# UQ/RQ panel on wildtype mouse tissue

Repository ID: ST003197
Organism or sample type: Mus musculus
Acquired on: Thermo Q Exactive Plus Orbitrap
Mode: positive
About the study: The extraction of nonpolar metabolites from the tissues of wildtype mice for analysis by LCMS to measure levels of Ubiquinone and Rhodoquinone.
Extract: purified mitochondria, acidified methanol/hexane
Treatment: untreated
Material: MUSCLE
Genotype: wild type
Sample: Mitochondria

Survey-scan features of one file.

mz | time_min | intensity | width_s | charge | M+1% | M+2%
791.554 | 4.45 | 2.5e4 | 15 | - | - | -
714.584 | 4.45 | 2.4e4 | 3 | - | - | -
716.410 | 4.45 | 2.2e4 | 2 | - | - | -
677.031 | 4.45 | 1.7e4 | 6 | - | - | -
975.739 | 4.45 | 1.4e4 | 5 | - | - | -
965.716 | 4.46 | 2.3e4 | 4 | - | - | -
655.017 | 4.46 | 1.5e4 | 5 | - | - | -
669.502 | 4.47 | 4.6e4 | 4 | - | - | -
706.506 | 4.47 | 1.6e4 | 4 | - | - | -
645.505 | 4.48 | 4.1e4 | 5 | - | - | -
815.640 | 4.48 | 3.5e4 | 4 | - | - | -
870.678 | 4.48 | 3.0e4 | 2 | - | - | -
841.685 | 4.48 | 2.4e4 | 2 | - | - | -
605.391 | 4.49 | 2.2e4 | 5 | - | - | -
641.541 | 4.49 | 2.1e4 | 4 | - | - | -
638.580 | 4.50 | 5.4e4 | 4 | - | - | -
736.635 | 4.50 | 5.2e4 | 7 | - | - | -
733.404 | 4.51 | 4.7e4 | 3 | - | - | -
692.615 | 4.51 | 3.9e4 | 6 | - | - | -
909.572 | 4.51 | 3.7e4 | 2 | - | - | -
620.542 | 4.51 | 3.6e4 | 7 | - | - | -
630.550 | 4.51 | 2.7e4 | 3 | - | - | -
621.550 | 4.51 | 2.6e4 | 4 | - | - | -
619.435 | 4.51 | 2.5e4 | 6 | - | - | -
695.631 | 4.52 | 5.3e4 | 5 | - | - | -
873.652 | 4.52 | 5.1e4 | 6 | - | - | -
602.528 | 4.52 | 4.9e4 | 6 | - | - | -
711.632 | 4.52 | 2.7e4 | 5 | - | - | -
686.186 | 4.52 | 1.8e4 | 6 | 1 | 63 | -
980.786 | 4.53 | 5.3e4 | 6 | - | - | -
945.736 | 4.53 | 5.3e4 | 6 | - | - | -
876.648 | 4.53 | 5.2e4 | 6 | - | - | -
667.523 | 4.53 | 5.2e4 | 2 | - | - | -
817.466 | 4.53 | 5.1e4 | 5 | 1 | 46 | -
853.729 | 4.53 | 4.9e4 | 6 | - | - | -
956.711 | 4.53 | 4.9e4 | 5 | - | - | -
931.701 | 4.53 | 4.6e4 | 4 | - | - | -
927.733 | 4.53 | 4.3e4 | 4 | - | - | -
655.581 | 4.53 | 3.8e4 | 4 | - | - | -
627.548 | 4.53 | 2.5e4 | 7 | - | - | -
